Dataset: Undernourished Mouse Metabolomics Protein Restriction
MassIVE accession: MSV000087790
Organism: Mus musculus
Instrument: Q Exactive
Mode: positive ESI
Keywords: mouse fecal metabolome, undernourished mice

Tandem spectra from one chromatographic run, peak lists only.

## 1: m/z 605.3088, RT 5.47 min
Dominant (above 50% of base peak): 166.0893 | Major (20-50%): 148.0785,180.1054 | Minor (5-20%): 291.1757,289.1597,106.0670,301.1608,482.2361,299.1438 | Trace (below 5%): 305.1553,122.0620,120.0827,287.1450,480.2203

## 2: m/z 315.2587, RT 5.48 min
Dominant (above 50% of base peak): 203.1314,121.1033 | Major (20-50%): 259.1942,139.1140,93.0715,69.0711,81.0712,269.1045,85.0299 | Minor (5-20%): 95.0871,97.1029,97.0666,79.0556,227.1217

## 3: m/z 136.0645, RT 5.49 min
Dominant (above 50% of base peak): 136.0643 | Minor (5-20%): 91.0559,118.0673 | Trace (below 5%): 119.0375,119.0513

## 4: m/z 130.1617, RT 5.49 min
Dominant (above 50% of base peak): 130.1615,88.1137 | Minor (5-20%): 84.0459,74.0250,74.0977,87.0057,57.0712,84.0822 | Trace (below 5%): 56.0508,85.0663,86.0978,78.0002,113.9656,102.0939

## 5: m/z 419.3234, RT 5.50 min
Dominant (above 50% of base peak): 71.0869,149.0261,85.1027 | Major (20-50%): 57.0711 | Minor (5-20%): 127.1506,121.0306 | Trace (below 5%): 238.7670,154.1946,86.8921,68.9250,102.9695,63.9858

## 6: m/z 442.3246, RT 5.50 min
Dominant (above 50% of base peak): 371.2645,389.2745 | Minor (5-20%): 272.1323,353.2541,105.0718,107.0872,159.1191,109.1033,81.0713,93.0714,145.1037,119.0877,225.1669,173.1340

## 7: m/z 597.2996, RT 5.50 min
Dominant (above 50% of base peak): 464.2911,126.0243 | Minor (5-20%): 482.3018,201.1675,81.0713,121.1038,215.1845,133.1039,95.0872,161.1354,208.0679,107.0875,119.0878,145.1035

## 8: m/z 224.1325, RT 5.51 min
Dominant (above 50% of base peak): 224.1320,93.0716 | Major (20-50%): 165.0576,79.0557,121.0671 | Minor (5-20%): 91.0558,58.0664,60.0821,119.0514,113.9653,159.9720,155.9775 | Trace (below 5%): 105.0464,95.0508

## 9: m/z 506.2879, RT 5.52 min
Dominant (above 50% of base peak): 355.2692,373.2800 | Minor (5-20%): 105.0718,95.0873,107.0875,213.1679,119.0879,159.1197,81.0712,133.1038,93.0715,145.1036,131.0879,157.1040

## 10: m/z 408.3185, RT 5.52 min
Dominant (above 50% of base peak): 355.2697,373.2804 | Minor (5-20%): 95.0872,81.0714,93.0716,159.1197,105.0718,119.0878,107.0877,79.0555,145.1039,372.2695,354.2592,213.1673

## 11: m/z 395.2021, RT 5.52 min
Dominant (above 50% of base peak): 271.1252,395.2031,272.1328 | Major (20-50%): 226.1268,212.1106,198.0946 | Minor (5-20%): 124.0780,120.0833,313.1875,270.1168,93.0715,79.0555,331.2006,91.0558

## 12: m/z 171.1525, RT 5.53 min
Dominant (above 50% of base peak): 72.0458,171.1524,89.0725 | Major (20-50%): 83.0871,55.0555 | Minor (5-20%): 100.1139,148.9804 | Trace (below 5%): 111.0827,133.8591

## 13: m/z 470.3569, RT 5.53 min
Dominant (above 50% of base peak): 353.2534,371.2646 | Minor (5-20%): 389.2748,145.1039,105.0720,425.2975,157.1040,299.2064,197.1364,93.0715,470.3568,95.0873,335.2429,185.1361

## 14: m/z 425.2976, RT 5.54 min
Dominant (above 50% of base peak): 353.2535,371.2644 | Minor (5-20%): 145.1038,157.1043,159.1197,143.0883,183.1201,299.2061,335.2431,105.0717,197.1361,107.0875,95.0872,93.0716

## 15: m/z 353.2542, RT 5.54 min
Dominant (above 50% of base peak): 353.2536 | Minor (5-20%): 299.2055,157.1043,145.1041,159.1198,143.0881,105.0717,197.1360,93.0718,185.1361,245.1569,55.0556,95.0871,81.0711

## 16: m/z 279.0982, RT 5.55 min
Dominant (above 50% of base peak): 279.0979,149.0261 | Major (20-50%): 219.0609,201.0500 | Minor (5-20%): 124.0892,204.0476,108.0462,92.0512,156.0142,105.0717,117.0722 | Trace (below 5%): 173.0547,91.0560,191.0897

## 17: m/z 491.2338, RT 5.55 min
Dominant (above 50% of base peak): 88.0409 | Major (20-50%): 402.1850 | Minor (5-20%): 491.2351,119.0877,81.0713,133.1039,91.0559,67.0555,70.0302,93.0717,69.0711,189.1682 | Trace (below 5%): 105.0718,95.0872

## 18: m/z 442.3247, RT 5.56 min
Dominant (above 50% of base peak): 371.2643,353.2526 | Major (20-50%): 389.2744 | Minor (5-20%): 95.0873,145.1038,272.1341,81.0712,185.1353,107.0874,197.1355,183.1205,93.0716,119.0879,335.2407

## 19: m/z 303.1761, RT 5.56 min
Dominant (above 50% of base peak): 303.1754,243.1533 | Major (20-50%): 180.1053 | Minor (5-20%): 124.0780,228.1293,215.1217,230.1457,166.0891,148.0783,120.0829,215.1582 | Trace (below 5%): 213.1067,134.0988,226.1266

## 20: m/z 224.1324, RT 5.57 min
Dominant (above 50% of base peak): 224.1321,93.0716 | Major (20-50%): 165.0578,121.0670,79.0557,91.0558 | Minor (5-20%): 58.0664,60.0821,119.0516,113.9657,159.9721,95.0509 | Trace (below 5%): 141.9614,155.9775

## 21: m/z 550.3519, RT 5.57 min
Dominant (above 50% of base peak): 399.3322,417.3431,381.3210 | Major (20-50%): 81.0714,107.0874,253.1998,109.1030,145.1040 | Minor (5-20%): 95.0872,119.0877,159.1195,435.3566,130.0524,105.0718

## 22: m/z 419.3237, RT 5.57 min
Dominant (above 50% of base peak): 71.0869,149.0262,85.1028,57.0712 | Minor (5-20%): 127.1507 | Trace (below 5%): 372.4394,117.9016,50.0294,81.0718

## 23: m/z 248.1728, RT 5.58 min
Dominant (above 50% of base peak): 231.1456,69.0712 | Major (20-50%): 135.1194,153.1304,61.0120,97.0665 | Minor (5-20%): 93.0715,107.0876,95.0871,171.1407,83.0868,55.0554,81.0713,109.1031

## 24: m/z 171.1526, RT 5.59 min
Dominant (above 50% of base peak): 72.0457,89.0726,171.1524 | Major (20-50%): 83.0871 | Minor (5-20%): 55.0555,100.1139,111.0825 | Trace (below 5%): 142.1493

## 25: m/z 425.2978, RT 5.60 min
Dominant (above 50% of base peak): 353.2533,371.2642 | Minor (5-20%): 185.1365,145.1035,159.1193,55.0555,143.0882,119.0877,93.0716,105.0720,81.0716,197.1357,211.1520,95.0876

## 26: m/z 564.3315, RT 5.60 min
Dominant (above 50% of base peak): 413.3128,431.3236 | Major (20-50%): 95.0873,159.1200,105.0715,145.1041 | Minor (5-20%): 119.0877,81.0715,107.0875,133.1038,213.1676,93.0715,147.1197,173.1360

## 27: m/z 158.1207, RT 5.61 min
Dominant (above 50% of base peak): 112.1142 | Major (20-50%): 56.0508,86.0980,69.0712,102.0569 | Minor (5-20%): 158.1205,70.0664,130.1250 | Trace (below 5%): 55.9356,83.0869,55.0555,130.0677,128.9535,72.9382

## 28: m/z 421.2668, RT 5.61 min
Dominant (above 50% of base peak): 403.2548 | Major (20-50%): 93.0717,95.0871,105.0717 | Minor (5-20%): 339.2379,385.2430,145.1039,107.0875,81.0712,91.0558,71.0869,133.1034,119.0879,421.2669

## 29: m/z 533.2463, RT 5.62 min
Dominant (above 50% of base peak): 130.0523 | Major (20-50%): 84.0459,462.2756,126.0242,480.2859 | Minor (5-20%): 337.2586,88.0409,209.1363,159.1197,105.0718,533.2410,498.2961,93.0716,157.1043

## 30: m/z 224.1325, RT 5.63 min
Dominant (above 50% of base peak): 224.1322,93.0716 | Major (20-50%): 165.0576,79.0557,121.0671 | Minor (5-20%): 91.0559,58.0664,60.0821,113.9656,119.0514,159.9724,200.9761,155.9777 | Trace (below 5%): 95.0508

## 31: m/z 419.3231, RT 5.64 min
Dominant (above 50% of base peak): 71.0868,149.0260,57.0712,85.1027 | Trace (below 5%): 127.1503,93.0720,225.9476

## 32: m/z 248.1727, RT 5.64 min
Dominant (above 50% of base peak): 231.1455,69.0712 | Major (20-50%): 135.1194,153.1302,61.0119,97.0665 | Minor (5-20%): 107.0875,93.0716,83.0870,95.0874,171.1412,55.0556,109.1034,81.0715

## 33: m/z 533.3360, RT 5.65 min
Dominant (above 50% of base peak): 130.0524 | Major (20-50%): 84.0460,462.2762 | Minor (5-20%): 126.0243,480.2895,88.0409,56.0508,93.0716,105.0718,119.0876,81.0714,337.2583,79.0556 | Trace (below 5%): 95.0873

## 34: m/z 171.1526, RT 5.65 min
Dominant (above 50% of base peak): 72.0458,89.0726,171.1523 | Major (20-50%): 83.0870 | Minor (5-20%): 55.0555 | Trace (below 5%): 100.1140,72.0153

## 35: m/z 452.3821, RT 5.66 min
Dominant (above 50% of base peak): 399.3328,381.3217,417.3437 | Major (20-50%): 81.0714,107.0879,109.1034,119.0878,159.1196,145.1039,105.0721,95.0873,213.1680 | Minor (5-20%): 147.1195,93.0716

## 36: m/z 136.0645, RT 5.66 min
Dominant (above 50% of base peak): 136.0643 | Minor (5-20%): 118.0672,91.0558 | Trace (below 5%): 119.0373,119.0513,85.9572

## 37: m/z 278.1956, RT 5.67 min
Dominant (above 50% of base peak): 278.1956 | Major (20-50%): 91.0558,105.0718,117.0719,233.1372,191.0884 | Minor (5-20%): 218.1127,205.1047,84.0821,58.0663,179.0886,192.0957,125.9361,204.0972

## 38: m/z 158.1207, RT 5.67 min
Dominant (above 50% of base peak): 112.1141,56.0507 | Major (20-50%): 86.0980,102.0568 | Minor (5-20%): 69.0712,158.1204,70.0665,130.1248 | Trace (below 5%): 83.0869,55.0555,55.9356,128.9534,130.0677,95.0871

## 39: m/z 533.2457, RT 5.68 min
Dominant (above 50% of base peak): 130.0523 | Major (20-50%): 84.0459 | Minor (5-20%): 462.2757,126.0243,88.0411,533.2440,56.0508,480.2862,91.0561,81.0713 | Trace (below 5%): 119.0875,105.0719,67.0555,133.1035

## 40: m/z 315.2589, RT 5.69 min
Dominant (above 50% of base peak): 203.1319,121.1036 | Major (20-50%): 139.1140,259.1945,69.0711,93.0715,269.1047,81.0714 | Minor (5-20%): 79.0556,97.1028,149.0988,97.0667,67.0555,57.0712

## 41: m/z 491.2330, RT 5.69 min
Dominant (above 50% of base peak): 88.0409 | Major (20-50%): 402.1826 | Minor (5-20%): 491.2316,119.0877,69.0711,81.0713,133.1034,85.0119,79.0557,105.0720,170.2091,117.0720,91.0556,191.1918

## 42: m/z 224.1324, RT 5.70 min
Dominant (above 50% of base peak): 224.1322,93.0716 | Major (20-50%): 165.0577,79.0557,121.0670 | Minor (5-20%): 91.0560,58.0665,60.0821,119.0512,113.9660 | Trace (below 5%): 95.0510,155.9780,159.9719,105.0469

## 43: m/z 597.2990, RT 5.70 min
Dominant (above 50% of base peak): 464.2908 | Major (20-50%): 126.0242 | Minor (5-20%): 482.3036,201.1673,93.0715,81.0714,119.0876,208.0676,107.0874,133.1037,161.1354,147.1192,105.0718,339.2760

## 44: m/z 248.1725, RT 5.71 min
Dominant (above 50% of base peak): 231.1452,69.0712 | Major (20-50%): 135.1195,153.1302,61.0120 | Minor (5-20%): 97.0665,107.0876,81.0714,93.0715,171.1412,109.1028,95.0872,73.0297,79.0555

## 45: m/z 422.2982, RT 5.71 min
Dominant (above 50% of base peak): 369.2484,387.2595 | Major (20-50%): 243.1421,405.2726,351.2385,197.1359 | Minor (5-20%): 305.2318,209.1360,199.1520,159.1199,119.0878,145.1039,93.0714,323.2431

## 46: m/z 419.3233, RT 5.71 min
Dominant (above 50% of base peak): 71.0868,149.0261 | Major (20-50%): 57.0711,85.1027 | Minor (5-20%): 119.0512,127.1505 | Trace (below 5%): 121.0305,167.0374,336.1249,133.0690,112.9735,53.9835

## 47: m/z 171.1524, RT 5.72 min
Dominant (above 50% of base peak): 72.0458,171.1523,89.0725 | Major (20-50%): 83.0871,55.0555 | Minor (5-20%): 100.1139 | Trace (below 5%): 148.9792,89.9418

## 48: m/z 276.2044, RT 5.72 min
Dominant (above 50% of base peak): 259.1771 | Major (20-50%): 163.1512,181.1619,61.0120,83.0870,69.0712 | Minor (5-20%): 55.0555,97.1031,81.0714,107.0874,121.1034,57.0712,95.0872,199.1725

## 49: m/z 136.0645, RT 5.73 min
Dominant (above 50% of base peak): 136.0643 | Minor (5-20%): 91.0559,118.0673 | Trace (below 5%): 119.0375,119.0513,57.0414

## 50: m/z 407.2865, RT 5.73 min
Dominant (above 50% of base peak): 353.2533 | Major (20-50%): 371.2646,243.1424,307.2474,389.2733,197.1361,145.1037 | Minor (5-20%): 335.2420,105.0718,81.0715,159.1198,213.1670,157.1042,199.1518

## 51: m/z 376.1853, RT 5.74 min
Dominant (above 50% of base peak): 130.0523,88.0409 | Major (20-50%): 84.0460 | Minor (5-20%): 56.0507 | Trace (below 5%): 97.0669,112.0409,339.8888,298.0985,62.0863,62.0051

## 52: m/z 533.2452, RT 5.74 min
Dominant (above 50% of base peak): 130.0523 | Major (20-50%): 84.0459,88.0409 | Minor (5-20%): 533.2443,56.0508,162.0251,119.0878,105.0718 | Trace (below 5%): 91.0559,79.0558,81.0713,93.0717,122.0293,67.0555

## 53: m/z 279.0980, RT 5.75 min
Dominant (above 50% of base peak): 279.0981,149.0261 | Major (20-50%): 219.0609,201.0500 | Minor (5-20%): 204.0475,124.0894,108.0463,92.0513,156.0142,173.0548,105.0717,57.0711,91.0558 | Trace (below 5%): 117.0721

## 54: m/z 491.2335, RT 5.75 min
Dominant (above 50% of base peak): 88.0409 | Major (20-50%): 402.1837 | Minor (5-20%): 491.2319,105.0718,119.0877,91.0558,81.0715,120.0135,95.0876,93.0715,67.0555,69.0713,117.0719,189.1669

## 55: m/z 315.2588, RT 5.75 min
Dominant (above 50% of base peak): 203.1313,121.1034 | Major (20-50%): 139.1140,259.1948,69.0712,93.0717,81.0713,269.1048 | Minor (5-20%): 97.0666,85.0299,97.1029,79.0557,95.0872,185.1203

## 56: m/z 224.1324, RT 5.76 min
Dominant (above 50% of base peak): 224.1321,93.0716 | Major (20-50%): 165.0577,79.0557,121.0671,91.0559 | Minor (5-20%): 58.0665,113.9656,119.0516,60.0820,95.0508 | Trace (below 5%): 155.9772,177.9597,141.9611

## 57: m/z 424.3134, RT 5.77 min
Dominant (above 50% of base peak): 353.2532,371.2647 | Major (20-50%): 389.2746,307.2465,335.2434,407.2846,95.0873 | Minor (5-20%): 105.0718,157.1041,243.1428,119.0879,424.3134,145.1037,81.0714

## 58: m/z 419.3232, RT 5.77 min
Dominant (above 50% of base peak): 71.0869,149.0260,85.1027 | Major (20-50%): 57.0711 | Minor (5-20%): 144.0507,130.0523 | Trace (below 5%): 135.1199,153.1296,84.0456,127.1506,380.9461,407.8956,200.1591,187.7915

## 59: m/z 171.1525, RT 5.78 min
Dominant (above 50% of base peak): 72.0457,171.1523,89.0725 | Major (20-50%): 83.0872,55.0555 | Minor (5-20%): 100.1139 | Trace (below 5%): 74.0248,125.0981,86.0925,107.0867

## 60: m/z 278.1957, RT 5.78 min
Dominant (above 50% of base peak): 278.1950 | Major (20-50%): 91.0559,105.0718,233.1361,117.0720,191.0890 | Minor (5-20%): 155.0885,205.1050,219.0608,84.0821,203.0882,201.0507,218.1129,129.0725
